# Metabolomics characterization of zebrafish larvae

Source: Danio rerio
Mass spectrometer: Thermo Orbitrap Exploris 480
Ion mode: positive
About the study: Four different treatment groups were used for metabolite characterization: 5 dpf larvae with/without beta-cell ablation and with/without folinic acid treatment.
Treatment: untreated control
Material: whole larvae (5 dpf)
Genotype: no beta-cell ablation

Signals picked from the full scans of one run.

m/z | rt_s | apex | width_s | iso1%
289.158 | 174 | 2.7e6 | 6 | 16
468.309 | 174 | 1.9e6 | 3 | 24
220.083 | 174 | 1.8e6 | 7 | 10
619.288 | 174 | 1.4e6 | 3 | 33
386.255 | 174 | 1.4e6 | 3 | 27
500.277 | 174 | 1.3e6 | 4 | 33
359.258 | 174 | 1.3e6 | 3 | 20
463.128 | 174 | 1.2e6 | 5 | 21
447.146 | 174 | 1.1e6 | 4 | -
332.331 | 174 | 1.1e6 | 3 | 26
226.098 | 174 | 1.0e6 | 4 | 17
333.086 | 174 | 1.0e6 | 4 | -
498.283 | 174 | 1.0e6 | 3 | 32
590.322 | 174 | 8.5e5 | 4 | 24
482.324 | 174 | 7.4e5 | 3 | 23
328.139 | 176 | 3.9e6 | 7 | 17
166.086 | 176 | 2.9e6 | 7 | 9
180.066 | 177 | 1.8e6 | 13 | 11
345.221 | 177 | 1.0e6 | 5 | 19
280.104 | 177 | 8.5e5 | 15 | -
295.093 | 184 | 3.5e6 | 21 | 14
275.143 | 184 | 2.2e6 | 25 | 14
279.170 | 185 | 9.0e5 | 6 | 16
388.254 | 185 | 7.9e5 | 40 | 19
344.228 | 188 | 9.7e5 | 38 | -
298.097 | 188 | 8.6e5 | 39 | 14
392.374 | 192 | 1.0e6 | 18 | 25
300.202 | 192 | 1.1e6 | 34 | 14
375.347 | 192 | 1.1e6 | 17 | 24
256.176 | 197 | 1.4e6 | 30 | -
428.374 | 201 | 2.0e6 | 12 | 28
195.123 | 202 | 8.9e6 | 26 | 8
239.149 | 202 | 2.8e6 | 30 | -
281.113 | 202 | 1.1e6 | 32 | -
217.105 | 202 | 9.7e5 | 26 | 9
212.149 | 203 | 1.0e6 | 25 | 9
450.416 | 205 | 7.3e5 | 18 | -
790.560 | 207 | 9.9e5 | 18 | 46
168.123 | 209 | 1.1e6 | 18 | -
151.096 | 210 | 2.3e6 | 18 | 8
568.340 | 214 | 1.1e7 | 16 | 33
570.354 | 214 | 1.4e6 | 16 | 28
81.045 | 214 | 2.1e6 | 62 | -
826.538 | 216 | 2.2e6 | 19 | 55
338.342 | 216 | 1.8e6 | 16 | 23
542.324 | 216 | 1.3e6 | 21 | -
550.387 | 222 | 3.2e6 | 10 | 31
522.356 | 225 | 1.5e7 | 17 | 29
438.298 | 225 | 1.3e6 | 12 | 25
524.371 | 227 | 2.0e7 | 7 | 30
520.340 | 227 | 4.0e6 | 18 | 29
510.356 | 227 | 3.2e6 | 7 | 26
526.293 | 227 | 1.1e6 | 19 | 31
494.325 | 227 | 1.1e6 | 17 | -
578.418 | 227 | 9.7e5 | 11 | 39
496.340 | 229 | 5.4e7 | 9 | 27
552.403 | 229 | 7.9e5 | 12 | 35
713.067 | 232 | 2.1e6 | 16 | -
711.070 | 232 | 1.7e6 | 16 | 11
715.064 | 232 | 1.6e6 | 17 | -
508.340 | 232 | 1.1e6 | 12 | 28
717.061 | 232 | 9.2e5 | 16 | -
709.073 | 232 | 8.4e5 | 15 | 8
480.309 | 234 | 1.1e6 | 11 | -
482.324 | 237 | 1.1e7 | 7 | 26
852.554 | 237 | 1.2e7 | 25 | -
295.093 | 237 | 2.3e6 | 7 | 14
810.507 | 237 | 2.2e6 | 22 | 53
220.083 | 237 | 1.6e6 | 35 | -
254.102 | 237 | 1.6e6 | 6 | 14
224.092 | 237 | 1.1e6 | 6 | 14
468.309 | 237 | 1.0e6 | 8 | 24
454.293 | 238 | 3.9e6 | 8 | -
345.087 | 238 | 7.8e5 | 7 | 18
81.045 | 239 | 2.0e6 | 29 | -
222.099 | 240 | 2.1e7 | 33 | 10
342.118 | 240 | 3.0e6 | 26 | 15
294.083 | 240 | 1.3e6 | 31 | -
455.296 | 240 | 9.2e5 | 8 | -
853.557 | 241 | 6.6e6 | 25 | -
275.143 | 241 | 1.2e6 | 15 | 13
168.065 | 244 | 8.1e5 | 16 | -
828.554 | 246 | 1.9e6 | 25 | 54
280.104 | 246 | 1.3e6 | 21 | -
111.055 | 246 | 1.2e6 | 12 | -
195.100 | 250 | 2.3e6 | 22 | 5
111.055 | 252 | 1.5e6 | 5 | -
111.055 | 255 | 1.5e6 | 4 | -
878.569 | 260 | 1.8e7 | 26 | 56
836.522 | 260 | 6.5e6 | 27 | 54
111.055 | 261 | 1.7e6 | 3 | -
124.087 | 267 | 4.3e6 | 5 | -
318.081 | 268 | 2.7e6 | 34 | 12
236.078 | 269 | 5.1e7 | 27 | 10
296.099 | 269 | 3.9e7 | 28 | 11
278.088 | 269 | 2.0e7 | 28 | 12
804.554 | 269 | 9.2e6 | 42 | 48
295.093 | 269 | 3.9e6 | 20 | -
880.580 | 269 | 3.5e6 | 48 | -
778.537 | 269 | 2.6e6 | 33 | 47
854.567 | 269 | 2.6e6 | 64 | 54
194.067 | 269 | 1.6e6 | 27 | 8
218.067 | 269 | 1.3e6 | 26 | -
591.191 | 269 | 1.3e6 | 19 | 29
208.083 | 269 | 1.0e6 | 27 | -
313.126 | 269 | 8.0e5 | 28 | -
81.045 | 270 | 2.2e6 | 3 | -
111.055 | 270 | 2.1e6 | 12 | -
192.159 | 274 | 2.2e6 | 12 | 10
81.045 | 277 | 2.2e6 | 8 | -
111.055 | 281 | 1.6e6 | 3 | -
111.055 | 284 | 1.9e6 | 8 | 6
81.045 | 286 | 2.2e6 | 11 | -
282.120 | 292 | 5.9e6 | 27 | 13
111.055 | 292 | 1.9e6 | 3 | -
154.053 | 292 | 1.3e6 | 18 | 5
754.538 | 293 | 1.1e6 | 30 | 51
776.559 | 293 | 7.2e5 | 31 | 47
721.586 | 293 | 2.1e6 | 23 | 43
881.587 | 293 | 1.4e6 | 51 | 31
111.055 | 295 | 1.8e6 | 5 | -
280.104 | 297 | 9.7e5 | 29 | 11
81.045 | 299 | 2.2e6 | 15 | -
245.186 | 301 | 1.6e6 | 21 | 15
111.055 | 305 | 2.1e6 | 8 | -
830.569 | 306 | 1.5e7 | 33 | 53
788.522 | 306 | 1.7e6 | 30 | 48
146.064 | 307 | 1.3e6 | 19 | -
111.055 | 308 | 1.7e6 | 4 | -
146.051 | 309 | 1.0e7 | 4 | -
159.028 | 313 | 9.7e5 | 18 | -
111.055 | 314 | 1.6e6 | 5 | -
146.051 | 315 | 1.5e7 | 18 | -
145.047 | 316 | 1.6e6 | 20 | -
820.585 | 316 | 1.4e6 | 37 | 47
793.556 | 316 | 1.1e6 | 41 | -
273.084 | 316 | 1.1e6 | 15 | 13
856.584 | 316 | 8.9e5 | 56 | -
137.046 | 316 | 2.9e7 | 20 | 6
81.045 | 320 | 2.2e6 | 11 | -
296.099 | 321 | 4.5e6 | 24 | 11
194.067 | 321 | 2.1e6 | 24 | 8
318.081 | 321 | 1.1e6 | 15 | 14
192.159 | 321 | 8.1e5 | 11 | -
792.553 | 323 | 2.1e6 | 42 | -
81.045 | 325 | 2.0e6 | 4 | 5
236.078 | 326 | 3.7e7 | 26 | 10
703.575 | 326 | 9.7e6 | 33 | 42
111.055 | 327 | 1.4e6 | 27 | -
81.045 | 327 | 2.3e6 | 4 | 5
220.083 | 331 | 3.3e6 | 25 | -
239.090 | 331 | 1.8e6 | 24 | -
730.539 | 331 | 1.1e6 | 39 | -
238.106 | 332 | 1.1e6 | 24 | -
238.093 | 335 | 1.4e8 | 24 | 10
260.075 | 335 | 3.8e6 | 27 | 11
475.180 | 335 | 1.5e6 | 19 | 21
780.554 | 337 | 3.9e7 | 28 | 47
832.583 | 337 | 4.6e6 | 84 | 51
756.554 | 337 | 3.5e6 | 37 | 47
81.045 | 337 | 2.4e6 | 18 | -
86.729 | 337 | 1.5e6 | 28 | -
790.575 | 337 | 1.2e6 | 48 | -
238.109 | 337 | 1.1e6 | 24 | -
738.507 | 337 | 8.6e5 | 29 | 50
192.088 | 337 | 2.4e6 | 22 | -
818.569 | 337 | 1.4e6 | 35 | 54
165.065 | 337 | 1.1e6 | 22 | -
114.066 | 340 | 1.0e6 | 18 | -
164.057 | 343 | 1.3e7 | 29 | -
166.072 | 343 | 1.3e6 | 28 | 8
175.062 | 343 | 1.3e6 | 28 | -
114.066 | 346 | 9.2e5 | 9 | -
89.620 | 348 | 1.3e6 | 21 | -
165.060 | 348 | 8.3e5 | 28 | -
784.578 | 348 | 7.5e5 | 42 | -
188.067 | 348 | 1.1e6 | 17 | 11
81.045 | 350 | 2.1e6 | 4 | -
806.569 | 354 | 4.0e7 | 41 | 52
764.522 | 354 | 2.4e6 | 36 | -
758.569 | 354 | 2.1e6 | 33 | -
705.587 | 354 | 1.6e6 | 47 | 42
89.620 | 354 | 1.4e6 | 25 | -
732.554 | 354 | 1.2e6 | 33 | 40
111.055 | 354 | 1.1e6 | 4 | -
89.731 | 354 | 7.7e5 | 27 | -
808.577 | 357 | 6.6e6 | 41 | 22
741.591 | 357 | 2.8e6 | 12 | 48
759.573 | 357 | 9.3e5 | 33 | 26
81.045 | 364 | 2.3e6 | 20 | 5
765.525 | 367 | 1.2e6 | 36 | -
224.114 | 369 | 1.1e6 | 16 | 11
231.170 | 371 | 1.5e6 | 11 | 14
214.065 | 371 | 8.1e6 | 5 | 8
504.172 | 371 | 2.4e6 | 5 | 25
223.054 | 371 | 1.2e6 | 18 | -
220.118 | 372 | 4.6e7 | 4 | 10
230.145 | 372 | 1.2e7 | 4 | -
242.100 | 372 | 2.3e6 | 4 | 8
229.142 | 372 | 1.9e6 | 4 | -
202.107 | 372 | 1.4e6 | 4 | 11
358.207 | 372 | 1.3e6 | 4 | 14
402.234 | 372 | 8.3e5 | 4 | 18
314.181 | 373 | 3.1e6 | 4 | 12
270.155 | 373 | 1.5e6 | 3 | 9
209.102 | 373 | 1.4e6 | 4 | 9
231.084 | 373 | 1.2e6 | 4 | -
297.154 | 373 | 1.2e6 | 4 | 11
319.137 | 373 | 9.9e5 | 4 | 15
275.110 | 373 | 8.1e5 | 4 | 8
200.049 | 373 | 3.9e6 | 4 | 7
345.079 | 373 | 1.6e6 | 3 | -
253.128 | 373 | 1.4e6 | 4 | 10
134.027 | 373 | 1.1e6 | 7 | -
348.104 | 374 | 2.8e7 | 3 | 14
81.045 | 374 | 2.0e6 | 14 | -
407.119 | 374 | 1.2e6 | 14 | 19
371.193 | 374 | 1.1e6 | 4 | 15
288.101 | 375 | 4.4e7 | 4 | 12
357.177 | 375 | 8.0e6 | 4 | 17
217.118 | 375 | 9.7e5 | 4 | 13
302.208 | 375 | 8.8e5 | 4 | 13
169.075 | 376 | 1.5e6 | 4 | -
268.129 | 376 | 1.3e6 | 4 | 13
402.130 | 377 | 9.1e6 | 4 | 20
224.082 | 377 | 1.1e6 | 4 | 12
353.353 | 378 | 7.4e5 | 4 | 27
217.155 | 378 | 1.2e6 | 4 | 11
327.337 | 378 | 1.0e6 | 4 | 26
212.118 | 380 | 3.7e7 | 3 | 14
204.044 | 380 | 4.6e6 | 5 | 6
274.176 | 380 | 1.6e6 | 4 | 13
254.088 | 381 | 3.0e6 | 9 | 10
130.159 | 381 | 2.1e6 | 3 | 8
247.094 | 381 | 8.7e5 | 18 | -
208.108 | 382 | 5.9e6 | 8 | 11
111.055 | 382 | 1.1e6 | 33 | -
246.206 | 382 | 7.2e5 | 19 | 15
298.166 | 383 | 1.4e6 | 3 | 17
262.119 | 383 | 1.4e6 | 5 | 14
228.113 | 384 | 4.6e7 | 4 | 14
226.098 | 384 | 1.3e6 | 4 | 11
155.154 | 385 | 3.0e7 | 4 | 9
230.129 | 385 | 1.4e6 | 4 | 13
233.150 | 385 | 1.1e6 | 9 | 11
203.139 | 386 | 1.7e6 | 5 | 9
246.170 | 387 | 6.1e6 | 8 | 13
266.139 | 388 | 2.4e6 | 7 | 15
291.070 | 388 | 1.3e6 | 5 | 9
296.087 | 388 | 8.4e5 | 5 | 6
301.112 | 389 | 6.4e6 | 5 | 15
137.046 | 389 | 1.6e6 | 5 | 6
269.088 | 389 | 1.4e6 | 7 | 11
146.051 | 389 | 9.4e5 | 8 | -
274.105 | 389 | 8.9e5 | 7 | 8
284.122 | 390 | 1.8e7 | 5 | 16
283.101 | 390 | 1.8e6 | 5 | 18
299.096 | 390 | 9.7e5 | 4 | 15
211.069 | 390 | 8.1e5 | 8 | 9
288.101 | 393 | 2.1e6 | 5 | 12
152.057 | 393 | 2.9e7 | 7 | 5
303.106 | 393 | 1.5e6 | 6 | 10
627.187 | 393 | 1.1e6 | 5 | 24
325.088 | 393 | 1.1e6 | 6 | 10
389.128 | 395 | 1.3e7 | 6 | 19
174.039 | 395 | 4.5e6 | 8 | -
270.106 | 395 | 3.1e6 | 8 | 14
180.052 | 396 | 1.4e6 | 10 | 8
81.045 | 396 | 1.3e6 | 2 | -
504.171 | 396 | 1.1e6 | 5 | 21
212.103 | 397 | 2.9e6 | 7 | 9
159.092 | 399 | 4.3e6 | 6 | 10
81.045 | 399 | 1.4e6 | 5 | -
138.055 | 399 | 7.8e6 | 6 | 8
196.108 | 399 | 9.4e5 | 7 | -
205.097 | 400 | 2.5e7 | 7 | 12
188.071 | 400 | 1.6e7 | 7 | 12
228.080 | 400 | 9.1e5 | 5 | 7
442.183 | 400 | 8.9e5 | 5 | 21
238.093 | 401 | 2.1e7 | 7 | 10
260.075 | 401 | 7.5e6 | 7 | 10
98.071 | 401 | 3.3e6 | 3 | 4
232.154 | 402 | 4.3e6 | 5 | 13
166.086 | 404 | 5.6e7 | 8 | 10
120.081 | 404 | 3.7e6 | 8 | 8
182.067 | 404 | 1.3e6 | 7 | 7
303.112 | 406 | 3.6e6 | 7 | -
319.107 | 407 | 1.3e6 | 5 | 9
244.093 | 407 | 1.3e6 | 5 | 10
229.155 | 407 | 1.0e6 | 14 | 14
297.102 | 407 | 7.3e5 | 5 | 14
256.090 | 407 | 7.2e5 | 8 | 17
132.102 | 408 | 5.9e7 | 6 | 0
86.096 | 408 | 8.2e6 | 6 | 6
133.105 | 408 | 3.9e6 | 6 | 2
81.045 | 408 | 1.5e6 | 11 | -
98.071 | 410 | 1.4e6 | 3 | -
124.087 | 410 | 8.5e5 | 5 | -
87.044 | 411 | 1.3e6 | 3 | 6
146.118 | 412 | 2.7e7 | 4 | 8
383.139 | 412 | 1.9e6 | 4 | 16
133.061 | 412 | 8.9e5 | 5 | -
258.109 | 413 | 1.6e6 | 5 | 10
202.180 | 413 | 9.4e5 | 4 | 11
284.099 | 414 | 3.5e6 | 5 | 12
152.057 | 414 | 3.3e6 | 5 | 6
289.116 | 414 | 2.3e6 | 5 | 4
285.145 | 414 | 2.2e6 | 5 | 14
212.103 | 415 | 4.2e6 | 5 | 9
188.054 | 415 | 7.1e5 | 4 | -
164.057 | 416 | 8.9e5 | 6 | -
335.132 | 416 | 7.9e5 | 6 | -
218.139 | 416 | 7.4e6 | 4 | 11
166.072 | 416 | 7.2e6 | 5 | 6
100.112 | 416 | 3.0e6 | 4 | 7
98.071 | 416 | 7.9e5 | 3 | -
160.097 | 418 | 7.5e5 | 4 | -
198.087 | 418 | 2.7e8 | 6 | 9
156.077 | 418 | 3.7e6 | 5 | 5
220.069 | 418 | 3.6e6 | 6 | 7
199.085 | 418 | 2.8e6 | 6 | -
180.077 | 418 | 1.5e6 | 6 | 11
152.082 | 418 | 1.3e6 | 5 | 10
110.071 | 418 | 1.1e6 | 5 | 5
150.058 | 420 | 2.1e7 | 5 | 6
240.109 | 420 | 1.8e7 | 4 | 9
315.167 | 420 | 5.6e6 | 3 | 13
254.089 | 420 | 3.7e6 | 5 | 10
176.139 | 420 | 2.6e6 | 3 | -
238.094 | 420 | 2.2e6 | 5 | 9
262.091 | 420 | 1.9e6 | 5 | 8
133.032 | 420 | 1.9e6 | 5 | 7
236.078 | 420 | 1.7e6 | 5 | 10
104.053 | 420 | 1.2e6 | 5 | -
140.068 | 421 | 1.2e6 | 7 | -
118.086 | 422 | 1.7e8 | 4 | 0
119.090 | 422 | 9.1e6 | 7 | 2
81.045 | 422 | 1.3e6 | 20 | -
352.244 | 422 | 1.5e6 | 4 | 18
235.165 | 423 | 6.4e7 | 6 | 11
257.147 | 423 | 2.1e6 | 5 | -
212.092 | 424 | 7.8e6 | 6 | 11
118.086 | 425 | 1.4e8 | 4 | -
315.166 | 426 | 4.8e6 | 3 | -
195.065 | 426 | 1.2e6 | 6 | -
144.102 | 426 | 9.6e5 | 6 | 8
182.081 | 427 | 2.0e8 | 7 | 10
198.087 | 427 | 1.6e8 | 5 | 9
165.055 | 427 | 2.6e7 | 5 | 10
136.076 | 427 | 3.9e6 | 5 | 6
147.044 | 427 | 3.0e6 | 5 | 10
261.145 | 427 | 2.3e6 | 3 | 11
156.077 | 427 | 2.0e6 | 5 | -
199.085 | 427 | 1.9e6 | 5 | -
123.044 | 427 | 1.5e6 | 5 | 9
384.129 | 427 | 1.1e6 | 7 | 18
119.049 | 427 | 9.6e5 | 6 | 10
180.077 | 427 | 8.7e5 | 5 | -
110.071 | 427 | 7.4e5 | 3 | -
98.071 | 427 | 1.1e7 | 3 | -
179.005 | 427 | 5.1e6 | 4 | 5
124.087 | 427 | 3.8e6 | 4 | -
124.100 | 428 | 1.5e6 | 3 | -
150.077 | 428 | 7.6e5 | 6 | -
77.091 | 429 | 1.0e6 | 3 | -
126.022 | 430 | 2.4e7 | 4 | 2
307.096 | 430 | 2.6e6 | 5 | 13
251.037 | 430 | 1.9e6 | 3 | -
160.097 | 430 | 1.6e6 | 4 | 5
143.048 | 430 | 8.9e5 | 5 | -
796.172 | 430 | 8.0e5 | 5 | -
148.097 | 430 | 7.6e5 | 7 | 5
204.123 | 431 | 4.1e7 | 4 | 10
239.106 | 431 | 5.8e6 | 7 | -
124.100 | 432 | 1.6e7 | 5 | -
72.081 | 432 | 3.7e6 | 6 | 3
77.091 | 432 | 2.6e6 | 4 | -
123.097 | 432 | 1.3e6 | 5 | -
116.071 | 433 | 2.1e7 | 3 | -
177.062 | 433 | 5.1e6 | 5 | 4
365.133 | 433 | 2.9e6 | 4 | -
160.133 | 433 | 2.0e6 | 7 | 8
122.084 | 433 | 1.3e6 | 2 | -
98.071 | 433 | 7.4e6 | 3 | -
124.087 | 433 | 2.2e6 | 3 | -
104.071 | 434 | 5.1e6 | 5 | 4
70.065 | 434 | 1.1e6 | 3 | 9
116.071 | 435 | 4.7e7 | 5 | 5
122.084 | 435 | 4.5e6 | 3 | -
261.145 | 435 | 2.0e6 | 4 | 11
441.234 | 435 | 1.3e6 | 5 | 24
348.070 | 435 | 5.0e6 | 4 | 9
608.089 | 435 | 3.7e6 | 3 | 21
363.089 | 435 | 3.1e6 | 4 | -
395.143 | 435 | 8.4e5 | 3 | -
396.147 | 436 | 4.2e6 | 3 | -
205.101 | 436 | 3.6e6 | 5 | 8
229.155 | 436 | 1.8e6 | 4 | 11
247.129 | 436 | 1.6e6 | 7 | 10
204.087 | 436 | 1.2e6 | 3 | 10
